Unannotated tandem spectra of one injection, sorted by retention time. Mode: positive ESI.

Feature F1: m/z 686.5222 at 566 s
301.2473 <1000>, 133.0868 <910>, 117.0934 <902>, 683.5273 <820>, 162.1050 <738>, 99.0859 <590>, 352.2642 <590>, 216.9296 <582>, 677.9497 <574>, 243.2062 <549>, 579.9016 <549>, 678.5023 <549>, 489.3408 <533>, 255.1582 <524>, 446.3536 <524>, 639.4285 <508>, 280.8976 <500>, 141.1631 <492>, 177.1095 <492>, 300.7388 <492>, 303.2172 <492>, 403.7870 <492>, 684.5554 <492>, 228.1864 <484>, 279.2043 <484>, 543.8533 <484>, 678.0253 <484>, 130.0898 <475>, 171.1081 <467>, 563.3453 <467>, 291.7325 <459>, 349.7710 <459>, 417.2546 <451>, 684.8149 <451>, 419.3332 <434>, 535.4256 <434>

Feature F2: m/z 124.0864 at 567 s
124.0885 <1000>, 107.0586 <104>, 93.8921 <95>

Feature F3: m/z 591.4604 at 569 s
141.1622 <1000>, 315.2953 <906>, 305.7601 <896>, 175.1310 <877>, 205.1426 <764>, 373.2973 <745>, 286.2172 <679>, 387.2820 <651>, 254.7155 <642>, 297.8654 <623>, 252.2517 <613>, 390.2491 <613>, 259.1976 <604>, 291.7387 <604>, 311.3191 <594>, 332.2054 <566>, 228.1673 <557>, 284.8045 <538>, 416.4158 <538>, 425.1299 <538>, 584.4395 <538>, 515.3550 <519>, 525.3813 <519>, 151.8767 <509>, 184.8877 <509>, 480.7774 <500>, 226.9481 <490>, 242.8965 <490>, 583.4570 <490>, 216.9298 <472>, 309.2321 <472>, 117.0893 <462>, 344.2551 <462>, 459.3238 <462>, 275.7210 <453>, 315.7720 <453>

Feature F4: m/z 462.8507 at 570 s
226.9519 <1000>, 90.9784 <765>, 184.8892 <591>, 296.8632 <409>, 447.3161 <409>, 228.9529 <396>, 234.2319 <396>, 98.9277 <389>, 158.9647 <383>, 402.3663 <383>, 259.0854 <356>, 317.8134 <356>, 111.0820 <349>, 335.2485 <349>, 368.7846 <342>, 419.1990 <322>, 350.7995 <315>, 448.4141 <315>, 418.8043 <309>, 422.7107 <302>, 326.8824 <295>, 177.1016 <289>, 184.2087 <282>, 221.1014 <262>, 346.9046 <262>, 361.2381 <262>, 460.9739 <262>, 329.8218 <255>, 443.1968 <248>, 461.2983 <248>, 336.9249 <215>, 400.9958 <201>, 449.3660 <201>, 454.8694 <168>, 447.4170 <161>, 400.0410 <121>

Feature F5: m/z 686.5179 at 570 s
117.0927 <1000>, 352.9138 <809>, 216.9258 <787>, 352.8031 <654>, 343.7793 <647>, 418.8002 <581>, 199.2236 <574>, 158.9667 <566>, 586.0648 <566>, 226.9525 <559>, 325.2168 <529>, 677.8101 <515>, 684.2274 <507>, 470.8213 <478>, 233.1804 <471>, 298.7442 <471>, 678.5349 <471>, 129.0918 <463>, 157.1448 <463>, 382.7414 <463>, 423.8150 <463>, 472.7773 <463>, 227.0438 <419>, 680.9865 <419>, 381.2805 <412>, 540.8951 <412>, 175.1362 <404>, 290.7446 <404>, 348.8029 <404>, 568.7349 <404>, 115.0708 <397>, 164.9267 <397>, 329.1903 <397>, 187.1532 <390>, 246.9439 <390>, 286.6979 <390>

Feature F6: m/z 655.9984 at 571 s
173.1557 <1000>, 117.0928 <862>, 371.2470 <729>, 243.1861 <717>, 231.1994 <623>, 653.5151 <541>, 233.1739 <528>, 115.1109 <522>, 648.8278 <490>, 279.7260 <478>, 131.0893 <453>, 214.1586 <447>, 336.7752 <421>, 232.2038 <415>, 199.1983 <409>, 282.9737 <409>, 330.2261 <409>, 556.4424 <403>, 108.0853 <396>, 347.2868 <396>, 175.1310 <377>, 352.2492 <377>, 547.8894 <377>, 141.1631 <371>, 177.1107 <371>, 289.2481 <371>, 264.1851 <365>, 590.5632 <365>, 636.9225 <365>, 369.2809 <358>, 331.2094 <352>, 590.5197 <352>, 101.1006 <346>, 342.7737 <346>, 297.1965 <340>, 386.2964 <340>

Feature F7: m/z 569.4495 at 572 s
117.0927 <1000>, 103.0791 <684>, 478.7566 <649>, 424.3060 <641>, 102.0985 <590>, 273.8495 <581>, 203.1315 <564>, 164.9215 <547>, 311.2101 <539>, 226.9509 <530>, 567.4858 <530>, 389.8601 <521>, 262.2307 <504>, 343.7718 <504>, 233.8820 <496>, 238.2282 <496>, 402.8249 <479>, 90.9717 <470>, 352.8017 <461>, 115.0814 <453>, 184.8913 <453>, 290.7536 <444>, 525.4264 <444>, 133.0874 <436>, 216.8769 <436>, 271.1515 <436>, 293.1595 <436>, 348.7805 <436>, 440.0593 <436>, 566.4814 <436>, 427.3376 <427>, 111.1197 <419>, 158.9616 <410>, 261.7223 <410>, 538.2720 <410>, 560.9391 <410>

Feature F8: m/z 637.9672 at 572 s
115.1110 <1000>, 173.1539 <913>, 637.9713 <754>, 301.2176 <572>, 101.0967 <486>, 233.1773 <468>, 243.1781 <344>, 629.4538 <309>, 255.2307 <295>, 635.4911 <295>, 117.0939 <292>, 127.1553 <254>, 269.7185 <237>, 308.7533 <228>, 185.1353 <225>, 626.9766 <223>, 301.2578 <211>, 241.1980 <205>, 252.0970 <205>, 301.7204 <199>, 630.4825 <197>, 116.1173 <194>, 214.1590 <194>, 336.7744 <194>, 499.3743 <194>, 298.7453 <191>, 327.7708 <191>, 356.7860 <188>, 217.1172 <182>, 224.8804 <182>, 235.1913 <179>, 621.5192 <179>

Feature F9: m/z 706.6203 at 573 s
283.2645 <1000>, 255.2348 <793>, 706.6206 <712>, 269.2436 <463>, 365.1251 <383>, 215.1270 <361>, 704.6020 <288>, 214.1571 <277>, 284.2663 <267>, 668.9479 <249>, 141.1679 <228>, 669.4557 <225>, 180.0958 <218>, 434.2945 <214>, 669.9659 <214>, 316.8432 <207>, 140.0717 <203>, 233.1774 <203>, 133.0909 <200>, 279.1911 <200>, 96.9231 <197>, 409.8095 <197>, 445.6780 <197>, 115.1135 <193>, 289.6948 <189>, 159.1272 <186>, 266.1599 <186>, 694.9815 <186>, 184.8947 <179>, 256.2363 <179>, 281.2410 <179>, 353.7996 <179>, 175.1336 <175>, 313.8989 <172>, 173.1635 <168>, 431.0031 <168>

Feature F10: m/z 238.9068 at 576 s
90.9742 <1000>, 198.9627 <445>, 95.6415 <168>

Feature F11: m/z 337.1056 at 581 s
337.1027 <1000>, 153.1678 <461>, 321.2599 <350>, 253.2594 <336>, 132.9875 <329>, 99.1135 <308>, 200.9527 <308>, 269.8729 <308>, 135.0033 <287>, 151.0959 <287>, 335.1753 <287>, 184.8807 <259>, 253.9115 <245>, 320.2914 <203>, 308.0755 <189>, 156.9652 <42>

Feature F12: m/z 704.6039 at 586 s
704.5995 <1000>, 281.2505 <583>, 253.2141 <357>, 307.2590 <341>, 702.5419 <333>, 323.2409 <325>, 701.5556 <309>, 365.1288 <289>, 446.9840 <281>, 430.2976 <273>, 699.8322 <273>, 322.7550 <269>, 421.9468 <269>, 133.0820 <261>, 125.1361 <249>, 76.0777 <245>, 684.9609 <245>, 344.8639 <241>, 660.6750 <233>, 85.0990 <229>, 366.7793 <229>, 430.9099 <229>, 295.2567 <225>, 689.4896 <225>, 446.3202 <221>, 120.9881 <217>, 138.1327 <217>, 92.9813 <213>, 226.9540 <213>, 267.2366 <213>, 147.1056 <209>, 639.5444 <209>, 669.9520 <205>, 313.2019 <201>, 355.1057 <201>, 389.2600 <201>

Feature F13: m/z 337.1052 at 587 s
337.1078 <1000>, 271.1218 <432>, 89.0610 <417>, 190.9005 <386>, 267.9039 <386>, 151.1472 <356>, 167.9321 <341>, 263.1583 <333>, 319.2889 <295>, 252.8830 <258>, 278.8320 <258>, 335.2298 <258>, 208.9120 <227>, 321.3062 <197>, 168.0378 <174>

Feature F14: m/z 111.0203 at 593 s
106.0177 <1000>, 111.0188 <1000>, 88.0062 <889>, 109.0175 <889>, 100.0142 <805>, 106.0347 <264>

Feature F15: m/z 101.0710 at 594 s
101.0705 <1000>

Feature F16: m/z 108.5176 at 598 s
98.0133 <1000>, 96.0093 <394>, 106.0146 <281>, 99.0146 <261>, 97.0268 <235>, 87.0038 <210>, 100.0320 <194>, 86.0035 <181>, 99.9485 <181>, 90.9471 <148>, 80.9296 <139>, 94.9428 <97>, 98.0832 <90>, 99.1056 <90>

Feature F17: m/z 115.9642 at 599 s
115.9631 <1000>, 105.0094 <444>, 97.9572 <422>, 106.0612 <67>

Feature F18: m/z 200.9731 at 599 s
200.9699 <1000>, 132.9626 <681>, 159.9716 <593>, 177.9548 <343>, 112.9545 <328>, 152.9662 <323>, 113.9645 <319>, 153.0081 <314>, 161.9868 <314>, 168.9539 <299>, 159.9444 <294>, 179.9792 <294>, 136.9506 <289>, 137.9644 <289>, 146.9632 <284>, 155.9783 <284>, 142.9353 <279>, 184.9847 <279>, 89.9130 <274>, 160.9868 <274>, 156.9852 <260>, 160.9478 <255>, 141.9364 <250>, 149.9838 <225>, 178.9612 <225>, 143.9973 <216>, 114.9540 <211>, 164.9623 <211>, 177.9756 <206>, 128.9608 <191>, 182.9830 <191>, 153.9562 <186>, 133.9913 <177>, 139.9845 <172>, 197.9936 <172>, 143.9662 <167>

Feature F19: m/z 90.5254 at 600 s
88.0228 <1000>, 79.0173 <314>, 87.0017 <242>, 79.0325 <112>, 87.0203 <75>, 78.9460 <71>, 76.9347 <54>

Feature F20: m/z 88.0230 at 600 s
86.0069 <1000>, 88.0220 <657>, 76.9992 <515>, 76.9295 <424>, 77.9301 <374>, 79.0820 <253>

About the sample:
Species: Homo sapiens
Instrument: maXis
Time: week 8
Treatment: personal products resumed
Material: skin swab, Arm
Clinical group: healthy
Method: C18 positive ESI, maXis Q-TOF
Title: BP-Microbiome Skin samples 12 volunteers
